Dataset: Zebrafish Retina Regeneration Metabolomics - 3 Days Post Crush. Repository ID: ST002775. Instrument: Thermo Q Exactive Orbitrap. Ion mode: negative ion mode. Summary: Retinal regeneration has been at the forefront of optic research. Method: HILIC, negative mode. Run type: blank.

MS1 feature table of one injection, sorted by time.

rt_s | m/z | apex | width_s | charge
133 | 113.988 | 4.8e4 | 32 | -
133 | 125.023 | 4.5e4 | 14 | -
134 | 202.957 | 1.1e5 | 51 | -
134 | 166.014 | 7.7e4 | 81 | -
134 | 218.895 | 6.9e4 | 95 | -
134 | 337.237 | 4.3e4 | 8 | -
135 | 465.010 | 6.0e4 | 25 | -
135 | 199.963 | 4.7e4 | 51 | -
135 | 138.030 | 4.5e4 | 31 | -
136 | 200.173 | 5.8e4 | 200 | -
136 | 351.135 | 5.6e4 | 10 | -
136 | 197.154 | 4.6e4 | 6 | -
136 | 170.938 | 4.4e4 | 13 | -
136 | 288.003 | 3.9e4 | 7 | -
136 | 314.943 | 3.7e4 | 9 | -
137 | 158.943 | 2.2e5 | 30 | -
137 | 351.222 | 1.7e5 | 97 | -
137 | 378.193 | 9.1e4 | 25 | -
137 | 240.942 | 6.5e4 | 72 | -
137 | 243.010 | 6.2e4 | 105 | -
137 | 199.911 | 5.0e4 | 61 | -
137 | 203.904 | 3.9e4 | 14 | -
137 | 99.044 | 3.8e4 | 21 | -
138 | 352.214 | 1.5e5 | 171 | -
138 | 158.917 | 9.5e4 | 22 | -
138 | 195.087 | 8.0e4 | 15 | -
138 | 158.956 | 5.6e4 | 13 | -
138 | 187.134 | 5.2e4 | 73 | -
138 | 170.090 | 3.8e4 | 10 | -
139 | 158.960 | 1.1e5 | 19 | -
139 | 116.916 | 6.6e4 | 25 | -
139 | 393.102 | 6.4e4 | 65 | -
139 | 221.122 | 6.1e4 | 47 | -
139 | 119.975 | 4.6e4 | 9 | -
139 | 273.892 | 4.3e4 | 49 | -
140 | 205.160 | 4.6e4 | 28 | -
140 | 148.095 | 4.4e4 | 18 | -
141 | 256.870 | 2.0e5 | 66 | -
141 | 158.945 | 6.3e4 | 16 | -
141 | 228.205 | 4.5e4 | 10 | -
141 | 140.025 | 4.4e4 | 6 | -
142 | 289.993 | 1.7e5 | 106 | -
142 | 117.931 | 1.3e5 | 7 | -
142 | 90.009 | 7.1e4 | 115 | -
142 | 305.216 | 6.7e4 | 31 | -
142 | 105.045 | 5.5e4 | 111 | -
142 | 116.947 | 5.5e4 | 13 | -
142 | 163.911 | 5.2e4 | 46 | -
142 | 176.082 | 5.1e4 | 13 | -
142 | 339.797 | 4.4e4 | 28 | -
142 | 236.871 | 3.8e4 | 13 | -
142 | 110.035 | 3.6e4 | 5 | -
143 | 418.326 | 1.8e5 | 144 | -
143 | 116.920 | 1.3e5 | 20 | -
143 | 71.013 | 1.3e5 | 19 | -
143 | 161.943 | 1.2e5 | 95 | -
143 | 159.935 | 8.4e4 | 19 | -
143 | 177.913 | 6.1e4 | 99 | -
143 | 122.024 | 5.4e4 | 46 | -
143 | 398.783 | 5.3e4 | 42 | -
143 | 177.908 | 4.4e4 | 24 | -
144 | 199.851 | 2.2e5 | 80 | -
144 | 116.941 | 1.1e5 | 15 | -
144 | 202.906 | 9.9e4 | 61 | -
144 | 167.836 | 6.2e4 | 8 | -
144 | 221.082 | 6.0e4 | 31 | -
144 | 145.076 | 5.2e4 | 10 | -
144 | 124.003 | 5.2e4 | 34 | -
144 | 143.034 | 4.9e4 | 24 | -
144 | 177.906 | 4.2e4 | 24 | -
144 | 141.055 | 4.1e4 | 15 | -
144 | 251.148 | 3.7e4 | 16 | -
145 | 158.945 | 1.4e5 | 26 | -
145 | 172.939 | 9.8e4 | 85 | -
146 | 260.869 | 5.1e4 | 15 | -
146 | 336.767 | 5.0e4 | 4 | -
147 | 121.040 | 1.6e5 | 8 | -
147 | 367.892 | 6.0e4 | 94 | -
147 | 136.998 | 4.8e4 | 10 | -
147 | 131.956 | 4.5e4 | 18 | -
148 | 389.292 | 1.3e5 | 95 | -
148 | 167.836 | 6.6e4 | 5 | -
148 | 125.035 | 5.7e4 | 91 | -
148 | 235.828 | 5.4e4 | 94 | -
148 | 191.119 | 5.0e4 | 34 | -
148 | 234.843 | 4.8e4 | 9 | -
148 | 76.958 | 4.0e4 | 24 | -
148 | 166.993 | 3.9e4 | 5 | -
149 | 330.157 | 5.6e4 | 36 | -
149 | 197.154 | 5.4e4 | 152 | -
149 | 168.030 | 5.2e4 | 61 | -
150 | 200.851 | 6.7e4 | 87 | -
150 | 172.106 | 5.4e4 | 44 | -
151 | 121.040 | 1.9e5 | 4 | -
151 | 94.004 | 7.9e4 | 161 | -
151 | 238.836 | 7.1e4 | 70 | -
151 | 341.868 | 7.0e4 | 63 | -
151 | 185.932 | 6.3e4 | 81 | -
151 | 202.908 | 6.1e4 | 47 | -
152 | 265.075 | 1.3e5 | 84 | -
